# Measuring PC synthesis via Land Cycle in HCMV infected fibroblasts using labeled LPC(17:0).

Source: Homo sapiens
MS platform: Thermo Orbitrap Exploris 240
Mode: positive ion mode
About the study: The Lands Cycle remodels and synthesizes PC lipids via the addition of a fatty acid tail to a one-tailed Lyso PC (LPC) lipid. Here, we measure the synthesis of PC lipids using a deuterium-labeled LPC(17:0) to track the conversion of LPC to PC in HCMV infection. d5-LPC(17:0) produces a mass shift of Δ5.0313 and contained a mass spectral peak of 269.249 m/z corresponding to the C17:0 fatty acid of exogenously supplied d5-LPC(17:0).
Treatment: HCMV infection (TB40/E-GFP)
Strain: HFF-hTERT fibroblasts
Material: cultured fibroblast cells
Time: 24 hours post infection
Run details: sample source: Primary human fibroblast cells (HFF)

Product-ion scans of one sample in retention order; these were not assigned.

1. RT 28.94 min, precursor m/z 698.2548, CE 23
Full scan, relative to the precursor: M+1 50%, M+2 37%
```
228.9671   999
512.2090   527
279.9815   510
185.8936   490
189.8990   487
290.1049   483
91.9053   453
```

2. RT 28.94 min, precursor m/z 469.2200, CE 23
```
469.2191   999
202.0656   458
271.7627   237
213.1441   227
289.1983   223
192.1777   220
252.0195   211
79.1024   210
```

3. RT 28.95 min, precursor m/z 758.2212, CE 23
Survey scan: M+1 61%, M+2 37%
```
299.0616   999
429.0882   643
503.1066   559
359.0282   420
281.0506   417
355.0696   403
415.0361   361
239.0950   242
221.0850   196
149.0452   167
341.0185   108
228.9670   78
225.0429   75
88.9781   67
```

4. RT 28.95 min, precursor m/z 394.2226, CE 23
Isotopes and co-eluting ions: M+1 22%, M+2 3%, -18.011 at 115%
```
228.9720   999
228.9573   891
116.2670   538
53.6942   503
59.5404   497
124.3624   481
167.4855   481
60.7472   443
55.1134   430
66.2247   419
212.3224   415
204.2873   404
```

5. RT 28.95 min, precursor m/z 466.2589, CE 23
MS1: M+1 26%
```
186.2287   999
111.0573   971
187.9546   963
137.1184   883
316.1497   878
73.9210   818
315.1062   801
158.1325   780
```

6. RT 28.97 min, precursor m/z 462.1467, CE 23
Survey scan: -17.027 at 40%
```
78.2540   999
67.0409   979
83.6023   959
56.5780   951
80.3260   950
54.2096   908
85.9129   845
58.4148   837
66.2216   836
```

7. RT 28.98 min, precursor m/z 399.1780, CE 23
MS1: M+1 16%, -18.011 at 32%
```
399.1776   999
202.0657   39
228.9614   26
217.8437   23
58.0467   22
249.7220   20
```

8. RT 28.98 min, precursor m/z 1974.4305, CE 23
```
228.9641   999
1530.8800   492
510.9481   417
182.5710   392
408.7460   389
338.2231   360
180.3078   354
445.9379   350
```

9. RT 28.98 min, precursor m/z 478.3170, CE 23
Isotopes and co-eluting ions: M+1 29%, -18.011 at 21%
```
249.5576   999
286.0961   958
85.4042   872
107.3641   831
135.5163   829
56.6004   823
64.4228   809
355.6514   804
314.1151   763
85.6730   747
```

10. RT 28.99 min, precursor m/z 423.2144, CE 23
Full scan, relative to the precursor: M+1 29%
```
423.2141   999
228.9678   138
293.7730   86
76.0985   84
53.0026   77
```

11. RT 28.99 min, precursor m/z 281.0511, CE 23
```
203.0850   999
281.0516   487
228.9598   221
142.9636   166
267.9221   163
118.0710   150
```

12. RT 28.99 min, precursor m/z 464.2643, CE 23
```
228.0337   999
445.1041   985
390.0030   849
232.8161   822
```
